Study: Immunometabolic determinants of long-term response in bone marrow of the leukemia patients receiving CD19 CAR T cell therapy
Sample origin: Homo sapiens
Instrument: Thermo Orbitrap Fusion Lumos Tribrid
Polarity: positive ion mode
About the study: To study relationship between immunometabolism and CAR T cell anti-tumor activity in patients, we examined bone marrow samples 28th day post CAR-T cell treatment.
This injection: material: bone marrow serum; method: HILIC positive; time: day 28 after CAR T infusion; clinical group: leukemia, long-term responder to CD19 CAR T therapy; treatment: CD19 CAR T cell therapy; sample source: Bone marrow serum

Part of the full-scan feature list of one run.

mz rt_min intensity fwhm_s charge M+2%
80.1310 9.95 6.7e5 56 - -
154.9774 10.02 8.5e5 52 - -
125.1073 10.02 5.3e5 6 - -
297.9863 10.02 2.5e5 17 - -
126.1365 10.06 1.1e6 10 - -
196.0040 10.06 4.0e5 49 - -
106.0862 10.08 3.5e5 8 - -
139.9880 10.10 8.7e5 18 - -
125.1073 10.13 5.3e5 5 - -
97.9913 10.18 7.8e5 2 - -
322.9903 10.20 2.7e5 18 1 19
98.9753 10.21 1.2e6 11 - -
338.9676 10.21 1.1e6 15 1 -
282.0137 10.21 1.1e6 12 1 13
256.9647 10.21 1.0e6 12 1 -
97.9913 10.21 9.3e5 18 - -
126.1365 10.21 9.1e5 3 - -
112.9784 10.21 4.3e5 19 - -
154.0051 10.21 3.6e5 18 - -
313.9638 10.21 2.9e5 21 1 -
274.9753 10.21 2.9e5 9 - -
218.9844 10.21 2.7e5 85 - -
300.0244 10.21 2.2e5 11 - -
116.9859 10.21 1.9e5 16 - -
315.9641 10.22 4.6e5 25 - -
158.9965 10.22 4.5e5 21 - -
143.9948 10.22 3.9e5 21 - -
199.0391 10.22 3.7e5 21 - -
139.0180 10.22 3.4e5 20 - -
218.0338 10.22 2.5e5 17 - -
316.0019 10.22 2.3e5 9 - -
317.9594 10.22 2.0e5 70 - -
237.9789 10.23 2.0e5 26 - -
185.0214 10.24 2.3e5 20 - -
139.9881 10.25 7.4e5 4 - -
245.0997 10.25 3.5e5 30 - -
357.2613 10.25 3.1e5 45 1 -
201.0733 10.25 2.5e5 41 - -
327.2508 10.26 3.4e5 50 - -
126.0913 10.30 3.2e5 83 - -
126.1365 10.31 9.1e5 5 - -
125.1074 10.34 4.6e5 13 - -
126.1365 10.35 9.3e5 4 - -
159.9701 10.37 5.9e5 110 - -
141.0052 10.44 5.2e5 21 - -
126.1365 10.45 9.6e5 4 - -
202.0001 10.46 2.2e5 65 - -
175.9853 10.50 3.5e5 114 - -
200.0046 10.53 3.4e5 133 - -
175.0013 10.53 2.9e5 98 - -
125.1074 10.54 6.3e5 11 - -
141.9834 10.54 3.7e5 109 - -
139.9881 10.56 9.6e5 36 - -
157.9746 10.57 1.4e6 137 - -
126.1365 10.60 8.8e5 9 - -
198.9513 10.60 2.6e5 94 - -
118.0863 10.61 3.9e5 12 - -
241.0235 10.61 1.9e5 25 - -
126.1365 10.64 9.0e5 2 - -
125.1073 10.67 5.9e5 5 - -
202.9942 10.68 3.1e5 100 - -
280.9543 10.69 3.6e5 86 - -
118.0863 10.70 3.7e5 12 - -
126.1365 10.78 8.8e5 7 - -
125.1074 10.79 7.0e5 6 - -
163.9685 10.79 4.9e5 42 - -
165.9654 10.79 2.8e5 45 1 69
141.0052 10.82 5.8e5 5 - -
126.0914 10.83 4.0e5 36 - -
80.1310 10.85 6.0e5 23 - -
89.0597 10.85 3.9e5 99 - -
198.9893 10.89 3.5e5 93 - -
204.9948 10.89 2.9e5 59 - -
356.9405 10.89 2.2e5 80 - -
126.1365 10.90 8.4e5 6 - -
125.1074 10.91 6.1e5 7 - -
316.0019 10.95 2.1e5 44 - -
125.1073 10.97 6.7e5 5 - -
139.9881 11.01 6.7e5 2 - -
256.9646 11.03 8.4e5 44 - -
125.1073 11.03 5.9e5 3 - -
140.0077 11.03 2.1e5 15 - -
338.9677 11.05 1.1e6 47 1 -
126.1365 11.05 8.7e5 9 - -
274.9753 11.05 2.6e5 44 - -
354.9402 11.05 1.8e5 63 - -
89.0597 11.08 4.0e5 6 - -
98.9753 11.09 1.2e6 55 - -
125.1073 11.09 7.0e5 5 - -
141.0052 11.09 6.9e5 21 1 -
83.0604 11.09 4.9e5 87 - -
420.9710 11.09 2.2e5 45 - -
177.0072 11.09 1.9e5 50 - -
344.9846 11.12 2.3e5 67 - -
218.1082 11.13 2.0e5 100 - -
151.0966 11.14 1.9e6 91 - -
126.1365 11.14 8.4e5 4 - -
140.0072 11.14 2.2e5 4 - -
262.9817 11.15 1.3e6 98 - -
89.0597 11.16 3.8e5 4 - -
126.0914 11.16 3.6e5 12 - -
139.9881 11.17 7.3e5 19 - -
118.0863 11.17 3.5e5 27 - -
222.0052 11.17 2.8e5 68 - -
199.9991 11.19 2.7e5 67 - -
158.9725 11.19 2.0e5 70 - -
141.0052 11.21 5.9e5 8 - -
125.1073 11.21 5.7e5 2 - -
140.0075 11.21 1.8e5 9 - -
126.1365 11.28 9.3e5 10 - -
89.0597 11.30 4.4e5 13 - -
125.1074 11.31 6.5e5 8 - -
217.1048 11.33 1.8e6 134 - -
141.0052 11.37 5.4e5 6 - -
140.0077 11.37 1.9e5 14 - -
139.9880 11.39 6.3e5 5 - -
173.9849 11.41 2.6e5 117 - -
179.0916 11.41 1.8e5 128 - -
126.1365 11.43 9.3e5 4 - -
80.1310 11.43 6.2e5 79 - -
74.0600 11.43 2.9e5 183 - -
139.9880 11.45 6.4e5 2 - -
141.0052 11.45 5.3e5 5 - -
126.0913 11.46 3.6e5 8 - -
278.9543 11.46 2.0e5 98 - -
284.1706 11.47 2.3e5 115 - -
256.1757 11.48 1.9e5 125 - -
139.9880 11.49 5.6e5 8 - -
196.9509 11.49 2.8e5 115 - -
126.1365 11.50 9.1e5 12 - -
125.1073 11.50 6.3e5 6 - -
186.9954 11.51 2.8e5 109 - -
104.9923 11.52 7.0e5 125 - -
309.9923 11.52 1.8e5 94 - -
141.0053 11.55 4.5e5 18 - -
126.0913 11.55 3.6e5 39 - -
173.0785 11.56 1.9e6 128 1 -
125.1073 11.56 6.5e5 3 - -
283.2247 11.56 2.7e5 132 1 -
261.2426 11.56 2.4e5 99 - -
341.2664 11.56 2.3e5 46 - -
305.9672 11.56 1.8e5 98 - -
371.3156 11.57 2.5e5 158 - -
131.0703 11.58 1.9e5 129 - -
149.0598 11.60 2.3e5 129 - -
240.1444 11.61 3.6e5 112 - -
355.2457 11.61 2.0e5 34 1 -
89.0597 11.63 5.0e5 51 - -
391.2845 11.63 2.5e5 134 - -
197.0009 11.64 1.0e6 126 - -
319.2844 11.65 2.3e5 73 - -
227.2007 11.65 2.3e5 79 - -
149.0234 11.65 2.0e5 127 - -
308.2798 11.66 7.3e5 118 - -
291.2533 11.68 1.1e6 117 1 -
125.1073 11.68 7.3e5 8 - -
118.0862 11.68 3.6e5 66 - -
133.0859 11.68 2.6e5 120 - -
336.3110 11.68 2.5e5 85 - -
269.2095 11.68 2.2e5 88 - -
239.1491 11.68 8.1e5 165 - -
168.1231 11.68 3.6e5 131 - -
268.1392 11.68 1.9e5 137 - -
247.2269 11.70 2.1e5 85 - -
242.9827 11.70 1.8e5 102 - -
175.0966 11.71 1.8e5 126 - -
126.1365 11.73 9.2e5 9 - -
196.1262 11.73 3.3e5 129 - -
274.2742 11.76 2.5e5 56 - -
125.1073 11.77 8.9e5 5 - -
223.1178 11.78 4.7e5 148 - -
130.1590 11.81 2.8e5 308 - -
126.1365 11.83 8.7e5 4 - -
126.1364 11.93 8.6e5 5 - -
126.1365 12.01 8.3e5 12 - -
663.4535 12.10 7.4e5 13 1 -
680.4798 12.11 2.6e5 11 1 -
142.9481 12.12 1.8e5 67 - -
83.0604 12.13 4.9e5 59 - -
537.3945 12.14 2.1e5 12 1 -
126.1364 12.18 8.1e5 2 - -
236.9983 12.22 3.7e5 65 - -
74.0964 12.23 7.7e5 146 1 -
124.0869 12.25 3.1e5 12 - -
241.0234 12.27 4.3e5 69 - -
126.1364 12.32 7.6e5 3 - -
124.0869 12.32 3.8e5 8 - -
126.1365 12.37 7.6e5 5 - -
125.1073 12.46 9.8e5 48 - -
126.1364 12.49 8.2e5 8 - -
74.0964 12.52 7.4e5 3 - -
83.0603 12.52 5.9e5 6 - -
74.0964 12.56 6.8e5 3 - -
126.1364 12.57 7.9e5 4 - -
80.1310 12.57 5.2e5 6 - -
74.0964 12.63 7.5e5 3 - -
124.0869 12.66 4.2e5 16 1 -
74.0964 12.67 8.5e5 8 - -
83.0604 12.67 6.0e5 12 - -
118.0862 12.67 3.2e5 13 - -
